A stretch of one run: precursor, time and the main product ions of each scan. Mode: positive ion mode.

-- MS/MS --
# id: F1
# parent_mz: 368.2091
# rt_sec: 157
mz|height
368.206|999
268.154|252
232.134|125
110.073|79
223.119|75
324.196|62
269.160|60
95.050|58
250.145|54
337.186|53
214.914|48

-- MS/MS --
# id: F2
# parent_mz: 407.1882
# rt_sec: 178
mz|height
407.188|999
349.184|427
350.188|74
163.041|65
391.150|63
205.050|51
281.085|47
223.029|46
405.244|43
248.087|41
254.058|39
241.090|38
263.037|36
329.108|34
405.192|33
130.065|32
161.059|32
257.084|32

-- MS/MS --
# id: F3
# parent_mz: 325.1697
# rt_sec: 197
mz|height
164.071|999
136.077|532
165.073|143
263.070|125
307.155|119
265.108|116
182.085|110
124.074|107
254.013|90
323.148|90
145.100|83
137.081|71
163.110|68
323.116|66
123.042|65
305.137|61
131.085|59
109.063|58
161.066|58
287.163|56
323.198|52
190.084|50

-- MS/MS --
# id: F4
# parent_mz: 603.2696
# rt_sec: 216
mz|height
415.164|999
263.081|601
245.071|373
416.168|190
227.060|184
264.085|67
433.174|50
417.171|46
246.075|43
281.090|42

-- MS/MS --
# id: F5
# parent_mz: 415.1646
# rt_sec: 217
mz|height
245.071|999
263.081|832
227.060|495
209.049|123
246.072|75
281.090|74
228.064|71
264.084|69
171.032|54
415.168|48
189.045|48
413.249|30
265.082|28
269.142|25
175.112|22
191.041|22
153.023|22
210.053|21

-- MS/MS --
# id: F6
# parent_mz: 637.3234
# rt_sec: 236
mz|height
344.174|999
637.322|473
343.167|336
345.174|315
333.065|278
470.262|203
287.140|191
305.152|163
512.245|151
323.148|136
325.165|131
469.254|113
261.122|108
383.172|87
208.097|80
513.242|80
514.243|76
635.290|75
510.224|73
367.208|72
259.112|70
329.153|70

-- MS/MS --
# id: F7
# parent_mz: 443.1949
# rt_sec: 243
mz|height
277.096|999
259.087|828
241.075|461
302.196|424
223.063|169
260.092|167
160.098|153
278.103|112
443.195|111
295.105|110
266.173|87
140.071|84
303.199|82
112.077|78
440.283|61
185.049|59
123.043|57
242.078|57
203.061|51
258.168|49
142.088|49
296.102|45

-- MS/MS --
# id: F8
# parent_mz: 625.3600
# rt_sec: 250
mz|height
622.029|999
623.031|251
540.006|128
468.250|79
593.333|57
477.988|46
558.020|46
393.972|36
344.174|32
469.253|32
594.335|26
455.989|24
475.995|24

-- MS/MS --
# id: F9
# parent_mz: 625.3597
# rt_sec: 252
mz|height
622.028|999
623.031|250
540.007|130
468.250|106
593.332|73
477.989|51
558.019|46
393.974|34
594.333|33
344.173|33
469.252|33
455.989|32
541.011|29
475.995|26
331.956|20

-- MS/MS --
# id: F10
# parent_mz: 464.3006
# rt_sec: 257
mz|height
464.301|999
273.041|175
136.064|104
302.037|80
152.057|79
449.086|55
161.095|38
274.047|36
461.252|34
148.086|34
322.195|30
421.264|30
293.122|28
277.142|27
225.092|27
289.141|27
292.188|26
248.172|24
121.104|24
462.295|24
131.001|23
347.201|23

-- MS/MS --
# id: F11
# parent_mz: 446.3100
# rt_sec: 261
mz|height
160.098|999
142.085|193
332.207|188
136.064|186
260.186|104
161.101|80
110.075|73
155.110|71
446.305|70
314.196|68
283.089|53
121.100|50
159.078|44
371.090|40
107.087|39
217.039|39
333.208|39
130.086|38
311.145|38
170.084|35
193.123|33
428.300|33

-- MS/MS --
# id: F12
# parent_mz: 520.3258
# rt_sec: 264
mz|height
520.328|999
137.059|134
517.317|56
402.268|49
420.280|45
271.098|38
502.327|37
161.058|35
123.083|33
267.126|33
107.089|33
199.146|32
359.117|31
138.068|29
359.086|29
503.305|29
129.023|28
276.122|28
339.048|28
144.092|28
270.112|28
518.316|27

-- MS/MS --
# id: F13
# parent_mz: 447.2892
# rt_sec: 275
mz|height
447.294|999
136.062|138
137.048|32
253.088|28
123.043|27
194.126|26
121.105|26
143.088|22
169.098|21
235.104|21
177.124|21
130.096|20
163.109|20
251.199|20
259.108|20
163.146|19
294.140|19
119.087|18

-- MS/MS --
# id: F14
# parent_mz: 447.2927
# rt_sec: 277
mz|height
447.293|999
136.063|129
137.051|31
105.071|27
157.063|27
147.047|24
155.081|23
107.087|21
175.112|21
445.247|21
401.230|20
323.184|19
399.155|19
161.136|19
297.113|18
147.115|18
159.115|18
263.160|18
237.107|18
99.044|17
444.340|17

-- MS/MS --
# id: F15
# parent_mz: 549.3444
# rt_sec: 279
mz|height
300.183|999
299.176|411
549.342|250
301.189|239
425.268|189
424.261|98
426.267|50
547.315|41
547.367|32
261.110|27
302.188|27
123.041|26
309.169|20

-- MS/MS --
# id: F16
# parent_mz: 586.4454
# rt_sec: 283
mz|height
586.443|999
508.414|383
526.420|335
142.123|313
509.417|195
227.211|106
270.221|92
286.250|83
527.439|71
237.115|71
341.151|70
421.337|65
466.244|60
271.114|59
327.147|59
583.453|58
244.236|57
239.128|56
97.065|54
205.118|54
323.138|53
255.184|53

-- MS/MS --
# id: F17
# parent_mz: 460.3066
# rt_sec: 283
mz|height
460.305|999
137.060|119
174.092|93
175.081|70
121.103|68
291.192|64
163.073|60
107.090|50
123.078|50
181.087|45
131.086|39
180.102|39
196.103|39
223.147|39
152.058|38
151.073|36

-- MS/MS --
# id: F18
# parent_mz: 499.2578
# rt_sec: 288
mz|height
305.127|999
287.118|845
269.106|362
499.252|175
123.045|126
323.143|117
251.095|108
386.273|107
306.136|101
237.113|100
288.119|100
404.281|85
253.138|79
267.120|74
257.105|71
270.109|67
368.260|66
181.084|66
195.098|57
273.115|56
231.093|52
251.125|51

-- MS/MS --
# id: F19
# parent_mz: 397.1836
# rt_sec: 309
mz|height
397.184|999
123.041|182
121.064|98
311.149|78
135.081|61
281.137|54
209.079|53
355.159|51
125.098|51

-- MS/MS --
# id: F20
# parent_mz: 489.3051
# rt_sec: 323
mz|height
489.304|999
487.317|118
159.118|115
145.102|95
175.147|90
201.165|87
199.148|77
119.087|67
213.128|66
217.158|60
231.142|54
187.147|53
189.166|53
487.228|52
105.067|50
107.084|50
163.036|48
205.126|48
191.179|46
192.183|44
235.166|43
173.097|42

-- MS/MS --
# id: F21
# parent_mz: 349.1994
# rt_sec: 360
mz|height
349.199|999
293.134|138
165.093|81
347.183|70
139.007|69
123.081|48
225.081|44
291.156|43
235.097|43
99.043|41

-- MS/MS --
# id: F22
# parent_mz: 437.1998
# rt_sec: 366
mz|height
299.260|999
437.198|256
268.262|132
435.196|116
300.264|112
155.014|87
181.082|79
213.167|78
395.172|77
145.101|72
251.126|71
317.205|69
95.088|68
109.104|68
227.182|65
159.117|64
195.062|64
396.181|64
137.137|62
187.151|60
381.287|60
194.093|58

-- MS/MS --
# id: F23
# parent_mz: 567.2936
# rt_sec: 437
mz|height
567.296|999
565.245|121
523.283|63
565.365|49
137.058|44
237.109|39
165.092|35
277.140|33
139.075|32
309.169|32
295.161|31
225.128|30
552.273|29
479.238|27
297.129|27
181.084|26
351.180|25
123.043|25
193.086|25
109.102|24
508.280|24
266.106|24

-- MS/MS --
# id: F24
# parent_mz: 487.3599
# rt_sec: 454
mz|height
487.362|999
133.102|136
209.081|97
181.083|80
123.042|78
149.098|53
111.081|51
251.094|49
485.365|39
137.058|38
197.078|32
123.081|32

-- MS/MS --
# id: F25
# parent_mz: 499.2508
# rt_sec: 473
mz|height
237.110|999
295.151|924
123.042|885
251.123|825
137.058|645
181.083|570
195.101|546
497.362|507
179.107|477
197.078|462
497.267|444
283.114|411
135.122|402
139.073|384
235.094|381
235.134|381
179.068|372
221.110|357
165.093|348
211.096|291
311.155|285
293.170|282

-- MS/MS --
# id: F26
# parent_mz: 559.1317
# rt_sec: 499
mz|height
559.131|999
237.109|134
123.043|119
179.066|93
295.151|80
369.198|79
181.084|78
193.086|75
557.412|69
557.292|66
251.126|65
367.210|63
239.125|62
313.163|60
223.094|59
427.232|58
137.060|58
221.116|58
165.051|57
503.276|57
235.123|56
163.072|55

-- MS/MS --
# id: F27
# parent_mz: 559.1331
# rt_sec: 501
mz|height
559.132|999
123.042|198
195.100|181
137.060|101
237.113|101
179.070|93
311.147|81
557.418|79
181.087|78
197.083|77
209.079|75
251.127|65
557.283|65
295.154|64
520.311|63
223.090|62
297.129|59
153.061|57
300.066|57
97.065|54
557.252|54
255.114|50

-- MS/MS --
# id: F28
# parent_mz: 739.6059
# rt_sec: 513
mz|height
381.298|999
382.302|255
351.182|112
383.303|79
137.059|77
311.147|74
237.110|66
205.084|60
221.114|57
323.145|56
209.080|55
295.151|55
211.097|54
397.191|54
181.086|52
195.102|52
325.164|51
251.127|47
123.044|46
367.174|46
295.115|43
223.099|43

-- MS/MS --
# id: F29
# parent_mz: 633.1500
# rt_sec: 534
mz|height
633.150|999
195.099|82
123.043|59
181.083|57
311.143|54
327.146|53
137.058|52
631.324|52
295.149|48
301.059|47
197.080|46
369.185|40
269.136|38
325.160|37
271.114|35
255.124|33
293.136|32
381.186|32
193.080|29
223.094|29
239.125|29
151.068|27

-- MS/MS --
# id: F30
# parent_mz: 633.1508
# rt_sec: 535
mz|height
633.148|999
197.077|126
295.149|109
123.042|106
237.110|65
181.085|60
329.243|60
255.126|59
631.457|57
313.156|51
179.067|50
279.118|49
323.145|47
631.309|47
225.057|47
153.051|45
325.159|45
138.068|45
139.070|45
177.093|43
356.084|42
367.173|41

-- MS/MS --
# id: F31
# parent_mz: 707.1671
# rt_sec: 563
mz|height
707.168|999
123.043|96
193.083|64
237.111|64
369.189|53
311.140|52
385.188|52
137.055|48
235.131|47
351.177|45
295.152|41
181.083|40
381.188|40
195.103|39
705.542|39
251.123|37
267.122|37
269.139|36
349.193|36
239.092|36
705.380|35
293.129|35

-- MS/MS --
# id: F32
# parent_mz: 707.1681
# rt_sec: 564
mz|height
707.168|999
237.111|130
137.059|83
209.081|82
197.077|69
181.085|66
381.185|66
123.043|60
705.371|57
311.145|56
211.094|49
200.953|47
195.101|46
323.148|46
409.217|45
367.172|45
295.153|42
193.082|40
281.136|40
255.126|38
407.203|38
355.073|37

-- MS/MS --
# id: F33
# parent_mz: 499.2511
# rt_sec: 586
mz|height
237.110|999
123.043|658
195.099|630
181.084|536
295.153|521
179.068|477
137.058|338
251.126|323
309.168|288
499.257|269
235.130|263
209.079|236
369.187|222
165.052|221
121.064|220
163.073|220
253.145|218
497.272|212
253.105|183
197.077|179
267.122|174
255.123|173

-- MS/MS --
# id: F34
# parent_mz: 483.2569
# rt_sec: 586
mz|height
237.111|999
295.150|581
123.043|439
177.090|369
195.101|340
181.083|332
209.080|327
235.133|284
223.094|266
251.126|255
179.068|249
193.085|245
483.257|223
353.194|222
137.057|209
293.135|183
209.116|181
267.120|176
309.166|174
481.268|174
307.153|165
277.140|153

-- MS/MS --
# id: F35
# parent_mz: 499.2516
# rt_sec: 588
mz|height
237.110|999
123.041|727
179.067|495
295.151|474
181.083|473
197.080|386
137.059|365
251.124|354
223.095|348
497.266|329
195.100|325
193.085|277
255.121|244
209.080|240
309.165|230
293.136|206
235.129|198
177.088|189
369.189|185
311.146|180
180.074|168
325.160|167

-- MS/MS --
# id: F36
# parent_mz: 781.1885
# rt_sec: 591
mz|height
781.186|999
237.112|141
137.058|134
123.043|122
197.078|112
425.219|79
209.081|78
377.197|70
381.189|67
311.142|64
409.215|62
267.121|57
295.145|51
351.176|50
193.085|49
226.954|48
403.197|48
415.194|47
401.176|47
363.216|45
355.070|45
397.185|45

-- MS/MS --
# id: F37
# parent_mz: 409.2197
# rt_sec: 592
mz|height
237.110|999
179.068|743
123.043|403
223.095|355
409.222|267
407.201|257
179.104|253
195.099|251
295.150|230
351.177|221
293.134|192
291.162|190
177.090|183
209.080|175
181.086|170
349.197|149
137.058|145
193.086|142
349.165|140
407.239|132
221.116|130
251.126|128

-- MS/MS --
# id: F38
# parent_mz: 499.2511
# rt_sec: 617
mz|height
237.111|999
123.043|718
181.084|537
179.068|534
195.098|503
251.124|433
295.152|431
235.132|409
193.082|390
309.169|386
137.056|291
197.078|288
209.079|275
497.268|260
267.121|238
255.121|231
121.062|226
165.052|223
177.090|217
179.106|217
253.103|211
369.189|209

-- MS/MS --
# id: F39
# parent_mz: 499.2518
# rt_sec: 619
mz|height
237.110|999
123.042|795
181.085|459
295.151|442
195.100|434
179.068|415
235.131|364
251.125|351
137.058|347
311.146|311
179.106|285
193.083|260
497.275|255
309.165|238
158.963|207
209.080|206
177.087|203
325.162|183
197.079|171
369.191|168
223.095|165
499.246|164

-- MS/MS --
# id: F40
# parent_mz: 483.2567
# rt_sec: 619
mz|height
237.110|999
295.152|546
195.099|498
181.084|423
123.042|406
179.069|318
483.254|242
137.057|240
193.085|240
235.131|237
481.273|234
251.125|222
223.095|220
481.243|187
309.167|161
209.082|155
197.078|146
165.052|143
353.191|137
293.172|135
221.117|131
238.113|128

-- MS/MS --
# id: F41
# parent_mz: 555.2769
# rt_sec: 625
mz|height
237.110|999
123.042|740
295.150|517
251.127|416
137.059|371
195.100|363
181.085|359
311.148|338
193.083|309
235.130|290
179.068|254
197.077|241
309.132|221
553.294|220
209.078|205
223.096|204
267.120|204
226.951|202
307.150|194
211.094|172
216.924|166
255.121|165

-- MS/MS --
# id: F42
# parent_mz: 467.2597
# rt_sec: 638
mz|height
237.109|999
295.153|637
123.042|613
235.131|456
179.068|408
223.093|365
193.084|350
465.243|336
181.086|329
209.079|322
467.258|289
221.114|284
335.183|268
409.220|243
351.178|239
293.136|238
177.090|229
277.142|221
195.100|215
251.126|156
279.155|155
353.193|155

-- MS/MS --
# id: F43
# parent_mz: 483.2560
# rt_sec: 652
mz|height
237.110|999
295.151|557
123.042|541
181.084|313
179.066|282
195.099|268
223.094|247
209.079|235
483.257|216
235.132|215
353.195|200
481.243|198
137.061|188
351.177|178
197.079|173
296.159|169
251.125|158
293.134|157
209.117|139
253.103|134
177.088|134
253.142|132

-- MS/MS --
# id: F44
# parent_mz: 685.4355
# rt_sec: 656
mz|height
685.436|999
237.111|83
123.042|55
295.152|52
323.147|49
311.144|43
137.058|40
369.187|38
381.189|37
195.099|34
209.080|34
226.954|34
329.160|34
251.128|33
179.070|31
223.094|29
181.084|29
341.156|25
253.105|25
193.083|23
325.161|23
367.170|23

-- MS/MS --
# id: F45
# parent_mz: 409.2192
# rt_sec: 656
mz|height
237.110|999
179.068|596
409.217|330
223.094|324
123.042|253
351.175|247
195.100|230
137.057|171
177.090|151
293.135|145
407.202|141
295.153|140
181.083|130
349.164|128
251.125|124
279.160|101
349.195|101
235.131|96
179.107|96
407.238|96
219.099|95
221.115|92

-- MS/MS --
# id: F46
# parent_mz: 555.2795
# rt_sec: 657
mz|height
237.110|999
123.042|763
295.153|727
181.084|629
195.101|609
179.069|458
209.076|406
235.131|374
251.128|358
158.966|333
553.302|320
137.057|310
179.105|306
311.146|304
216.923|297
309.169|265
267.122|258
555.273|250
307.150|248
193.085|247
139.075|231
197.078|230

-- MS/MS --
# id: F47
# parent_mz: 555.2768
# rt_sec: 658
mz|height
237.110|999
123.041|601
295.151|530
195.100|460
181.085|425
137.057|395
267.121|316
555.280|314
251.124|308
197.079|290
311.148|266
163.074|260
253.104|255
255.120|241
179.068|237
553.288|210
209.080|203
211.094|194
307.156|193
193.084|191
226.952|191
309.167|191

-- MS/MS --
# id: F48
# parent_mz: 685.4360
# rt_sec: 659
mz|height
685.436|999
237.111|28
137.057|25
123.044|25
295.154|16
195.100|15
197.077|15
323.148|15
311.145|14
367.174|13
351.177|13
181.085|12
255.122|12
385.183|12
369.186|11
325.163|11
209.080|11
226.952|10
397.182|10
211.093|10
223.093|10
193.084|9

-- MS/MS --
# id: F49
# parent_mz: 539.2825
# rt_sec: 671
mz|height
282.280|999
237.110|761
123.042|690
181.083|662
295.151|631
195.099|476
537.262|381
179.069|315
293.135|302
539.281|294
351.179|258
299.305|249
251.123|243
137.058|240
209.079|200
200.953|199
193.084|193
281.294|185
409.218|178
223.095|170
311.146|170
163.074|169

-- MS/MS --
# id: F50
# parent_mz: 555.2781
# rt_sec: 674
mz|height
123.042|999
237.110|995
181.085|676
295.152|598
309.166|425
251.126|398
195.101|389
197.078|377
369.189|365
253.106|339
223.092|325
226.953|307
251.093|307
351.178|293
137.057|291
193.085|278
158.966|272
267.120|268
367.172|251
235.130|249
553.264|245
211.093|243

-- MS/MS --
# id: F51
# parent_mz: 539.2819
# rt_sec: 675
mz|height
282.281|999
237.109|314
299.306|287
123.043|278
295.151|217
181.084|208
283.283|177
281.294|145
193.083|131
195.100|128
539.277|119
537.270|119
137.057|117
351.181|112
209.079|100
197.079|99
235.133|98
251.126|97
277.141|89
179.068|88
267.122|86
309.167|81

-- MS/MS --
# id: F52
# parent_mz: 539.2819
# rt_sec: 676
mz|height
282.280|999
123.043|242
237.110|230
283.282|219
295.151|167
299.305|167
281.294|148
181.083|137
251.126|107
293.137|105
539.287|95
537.268|83
195.101|76
235.130|71
193.086|70
223.094|70
351.173|67
353.190|58
137.058|58
309.168|57
177.089|53
311.144|51

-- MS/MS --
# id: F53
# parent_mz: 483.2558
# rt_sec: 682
mz|height
237.110|999
123.043|508
195.100|427
295.151|419
483.255|389
181.084|387
179.069|338
251.126|278
351.177|234
481.241|227
209.081|220
137.058|213
481.275|202
293.137|192
223.096|187
193.085|184
353.195|180
197.077|167
235.132|159
239.092|158
311.142|138
255.121|129

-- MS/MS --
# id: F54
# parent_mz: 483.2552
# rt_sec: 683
mz|height
237.111|999
295.153|937
123.042|661
181.084|608
179.070|607
195.099|533
193.084|415
251.127|364
223.095|357
235.131|337
137.058|335
481.243|313
209.079|309
483.259|305
197.079|243
293.137|240
238.112|239
179.103|229
481.271|226
177.088|203
249.111|185
309.168|176

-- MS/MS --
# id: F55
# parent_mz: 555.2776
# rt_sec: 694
mz|height
237.111|999
181.084|733
123.042|700
295.154|611
137.058|514
195.100|434
223.095|400
197.077|350
179.070|334
251.128|330
553.294|294
158.966|293
193.083|290
226.952|276
209.079|271
309.168|270
267.124|268
351.181|259
235.131|242
179.103|235
555.284|235
311.145|231

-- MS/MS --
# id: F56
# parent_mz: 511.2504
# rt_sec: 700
mz|height
237.111|999
123.043|827
181.084|483
209.079|478
267.119|413
295.151|399
251.128|386
137.057|384
509.270|372
195.099|367
509.307|322
193.085|311
197.079|308
179.070|285
235.132|283
223.096|282
311.145|231
249.111|228
175.033|218
265.144|215
511.251|213
293.135|204

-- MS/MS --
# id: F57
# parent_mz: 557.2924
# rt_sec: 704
mz|height
123.041|999
237.111|944
181.083|800
295.151|634
195.100|578
193.084|558
158.965|442
197.080|424
557.299|407
311.145|403
179.068|385
137.059|374
226.953|355
223.095|345
235.130|344
209.079|330
251.126|325
369.189|267
555.283|261
351.180|260
267.119|239
163.073|230

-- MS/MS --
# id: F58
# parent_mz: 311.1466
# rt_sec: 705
mz|height
251.124|999
237.112|631
179.069|551
181.084|438
123.043|331
309.167|324
309.131|319
311.146|273
253.141|230
221.113|201
193.084|174
163.076|163
139.073|157
137.056|144
169.049|137
268.304|128
195.101|126
251.090|117
252.130|109
121.066|95
175.032|87
238.113|81

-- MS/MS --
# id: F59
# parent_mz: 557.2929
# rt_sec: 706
mz|height
237.111|999
123.042|973
295.152|613
195.099|609
181.084|590
197.078|544
137.058|430
555.305|392
209.077|353
311.147|332
351.178|328
309.167|290
557.297|278
251.126|276
369.189|249
226.952|243
179.068|237
253.104|228
255.121|225
267.120|221
353.191|221
163.074|216

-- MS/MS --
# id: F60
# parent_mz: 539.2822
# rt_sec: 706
mz|height
237.111|999
123.043|895
295.152|789
195.100|559
235.132|540
181.085|448
537.260|440
179.068|425
351.177|407
293.135|396
193.085|390
223.095|339
539.286|330
282.281|327
311.147|323
251.125|302
197.078|300
137.059|292
177.091|281
309.169|276
323.149|262
409.220|262

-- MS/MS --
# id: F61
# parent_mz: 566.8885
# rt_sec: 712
mz|height
226.952|999
158.964|712
295.152|341
237.110|331
123.041|302
209.080|222
251.128|197
90.977|195
197.079|141
193.083|140
179.068|135
195.102|135
181.084|133
311.146|132
249.111|116
381.191|115
137.058|111
295.116|105
267.120|101
323.145|100
279.122|98
235.133|96

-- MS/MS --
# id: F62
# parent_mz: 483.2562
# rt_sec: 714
mz|height
237.110|999
123.042|739
295.152|736
195.100|643
181.085|621
179.069|549
251.127|363
235.131|335
177.090|309
209.079|294
483.256|292
293.137|289
223.095|268
481.242|263
253.105|240
193.086|224
351.179|223
253.141|221
481.274|200
353.196|188
209.117|187
311.149|184

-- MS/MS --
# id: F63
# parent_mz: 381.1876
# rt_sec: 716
mz|height
209.078|999
237.111|919
193.083|604
381.185|563
323.145|491
179.068|434
195.100|393
123.042|390
379.173|338
163.075|334
179.104|328
223.095|323
137.059|246
293.134|235
295.149|221
235.127|215
267.121|205
181.083|189
321.130|181
251.126|179
379.244|169
121.064|167

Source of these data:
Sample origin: Ceratotherium simum simum
Instrument: maXis
Study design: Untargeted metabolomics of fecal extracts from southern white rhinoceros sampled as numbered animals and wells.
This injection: extract: methanol; method: C18 RP-UHPLC, positive mode, Bruker maXis Impact; material: feces
Data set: SD Zoo - TheWilds - Maxis
Keywords: Rhino, fecal
